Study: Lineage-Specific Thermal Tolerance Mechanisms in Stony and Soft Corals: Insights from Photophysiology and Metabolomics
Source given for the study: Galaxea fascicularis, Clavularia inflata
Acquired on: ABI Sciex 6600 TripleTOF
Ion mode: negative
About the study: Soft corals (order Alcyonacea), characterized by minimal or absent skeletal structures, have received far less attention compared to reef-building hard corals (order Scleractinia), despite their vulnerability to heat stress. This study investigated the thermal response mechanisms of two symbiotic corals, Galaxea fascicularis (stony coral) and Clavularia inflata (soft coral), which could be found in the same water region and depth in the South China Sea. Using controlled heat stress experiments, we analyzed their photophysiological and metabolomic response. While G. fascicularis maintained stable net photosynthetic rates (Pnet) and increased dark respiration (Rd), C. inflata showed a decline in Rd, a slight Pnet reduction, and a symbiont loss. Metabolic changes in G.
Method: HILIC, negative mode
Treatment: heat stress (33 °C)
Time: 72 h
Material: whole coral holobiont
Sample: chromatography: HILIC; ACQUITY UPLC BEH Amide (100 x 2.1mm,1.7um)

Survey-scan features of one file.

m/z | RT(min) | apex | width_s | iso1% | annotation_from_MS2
1032.929 | 6.02 | 1.4e5 | 7 | 23 |
803.958 | 6.02 | 1.2e5 | 6 | 17 |
1172.967 | 6.02 | 1.1e5 | 6 | 37 |
1114.929 | 6.02 | 1.0e5 | 6 | 28 |
966.955 | 6.02 | 9.1e4 | 7 | 83 |
1196.936 | 6.02 | 6.6e4 | 6 | 34 |
1048.957 | 6.02 | 6.2e4 | 7 | 75 |
751.476 | 6.02 | 4.8e4 | 4 | - |
1020.948 | 6.02 | 4.3e4 | 4 | 23 |
943.999 | 6.02 | 3.8e4 | 4 | - |
141.017 | 6.03 | 3.1e6 | 9 | 5 |
387.025 | 6.03 | 2.2e6 | 7 | 12 |
551.030 | 6.03 | 1.6e6 | 6 | 18 |
469.028 | 6.03 | 1.5e6 | 6 | 15 |
633.033 | 6.03 | 1.3e6 | 6 | 20 |
223.019 | 6.03 | 1.2e6 | 7 | 7 |
715.037 | 6.03 | 9.7e5 | 5 | 23 |
738.997 | 6.03 | 7.2e5 | 7 | 21 |
821.000 | 6.03 | 6.1e5 | 6 | 23 |
903.003 | 6.03 | 4.8e5 | 5 | 26 |
985.006 | 6.03 | 3.2e5 | 5 | 30 |
926.964 | 6.03 | 3.1e5 | 7 | 26 |
879.041 | 6.03 | 3.0e5 | 4 | 26 |
844.961 | 6.03 | 3.0e5 | 7 | 21 |
778.989 | 6.03 | 2.2e5 | 8 | 44 |
1067.008 | 6.03 | 2.1e5 | 4 | 32 |
1090.968 | 6.03 | 2.0e5 | 5 | 27 |
961.044 | 6.03 | 1.8e5 | 4 | 28 |
709.977 | 6.03 | 1.3e5 | 6 | 12 |
1172.974 | 6.03 | 1.3e5 | 5 | 32 |
750.976 | 6.03 | 1.2e5 | 5 | 10 |
1043.046 | 6.03 | 1.2e5 | 4 | 28 |
1149.010 | 6.03 | 1.1e5 | 4 | 33 |
791.978 | 6.03 | 1.0e5 | 5 | 13 |
885.960 | 6.03 | 9.7e4 | 6 | 21 |
627.972 | 6.03 | 9.0e4 | 7 | - |
697.992 | 6.03 | 8.9e4 | 7 | - |
832.978 | 6.03 | 8.0e4 | 4 | 13 |
1125.052 | 6.03 | 7.2e4 | 3 | 30 |
873.980 | 6.03 | 6.9e4 | 4 | 19 |
938.943 | 6.03 | 6.4e4 | 6 | 20 |
1196.927 | 6.03 | 5.9e4 | 6 | 38 |
647.969 | 6.03 | 5.6e4 | 8 | - |
914.980 | 6.03 | 5.3e4 | 4 | 21 |
942.993 | 6.03 | 4.6e4 | 6 | 83 |
729.971 | 6.03 | 4.5e4 | 6 | - |
792.477 | 6.03 | 4.1e4 | 4 | - |
669.475 | 6.03 | 3.9e4 | 6 | - |
1073.928 | 6.03 | 3.6e4 | 6 | 37 |
574.991 | 6.04 | 7.6e5 | 9 | 16 |
427.017 | 6.04 | 3.7e5 | 9 | 11 |
509.019 | 6.04 | 3.3e5 | 9 | - |
668.974 | 6.04 | 1.4e5 | 6 | 8 |
591.021 | 6.04 | 1.3e5 | 8 | 13 |
897.942 | 6.04 | 6.9e4 | 6 | 20 |
346.017 | 6.04 | 5.2e4 | 10 | - |
615.987 | 6.04 | 5.1e4 | 9 | - |
710.477 | 6.04 | 4.4e4 | 6 | - |
586.971 | 6.04 | 4.3e4 | 7 | - |
1061.948 | 6.04 | 3.7e4 | 5 | 24 |
884.953 | 6.05 | 1.0e5 | 9 | - |
227.064 | 6.07 | 6.9e4 | 4 | - |
622.913 | 6.07 | 4.4e4 | 3 | - |
286.973 | 6.08 | 9.4e4 | 4 | 5 |
434.946 | 6.08 | 8.0e4 | 4 | 9 |
556.941 | 6.08 | 4.2e4 | 3 | 46 |
352.944 | 6.09 | 6.6e4 | 4 | 6 |
204.970 | 6.09 | 6.0e4 | 4 | 2 |
270.942 | 6.09 | 5.2e4 | 4 | - |
392.937 | 6.09 | 4.4e4 | 3 | - |
188.939 | 6.11 | 4.9e4 | 5 | 2 |
167.043 | 6.13 | 4.2e4 | 8 | 7 |
145.062 | 6.17 | 9.8e4 | 13 | - |
865.293 | 6.17 | 5.2e4 | 4 | 37 |
719.224 | 6.18 | 5.0e4 | 4 | 33 |
313.112 | 6.24 | 3.8e4 | 10 | 15 |
487.176 | 6.25 | 6.6e4 | 7 | - |
146.046 | 6.36 | 1.3e5 | 5 | 7 |
179.056 | 6.40 | 1.3e5 | 5 | 7 |
239.077 | 6.40 | 9.3e4 | 4 | 10 | C8H15O8-
186.041 | 6.67 | 6.4e4 | 3 | 11 |
772.337 | 6.81 | 2.0e5 | 2 | 40 |
870.303 | 6.83 | 6.4e4 | 2 | 40 |
96.961 | 6.85 | 8.3e5 | 4 | - |
194.927 | 6.85 | 1.6e5 | 4 | - |
79.958 | 6.85 | 6.1e4 | 3 | - |
98.956 | 6.85 | 4.9e4 | 3 | - |
174.937 | 6.85 | 4.0e4 | 5 | - |
606.072 | 6.90 | 4.0e4 | 4 | 20 |
478.789 | 6.91 | 4.9e4 | 2 | - |
260.873 | 6.91 | 3.7e4 | 4 | - |
238.892 | 6.92 | 1.3e6 | 3 | 0 |
298.858 | 6.92 | 6.6e4 | 2 | - |
478.140 | 6.99 | 3.6e4 | 3 | 16 |
566.156 | 7.14 | 3.7e4 | 4 | 22 |
566.156 | 7.38 | 6.1e4 | 5 | 24 |
515.163 | 7.87 | 1.2e6 | 2 | 23 |
537.139 | 7.87 | 4.5e4 | 6 | - |
318.858 | 7.96 | 9.7e4 | 3 | - |
644.204 | 8.09 | 5.4e4 | 3 | 30 |
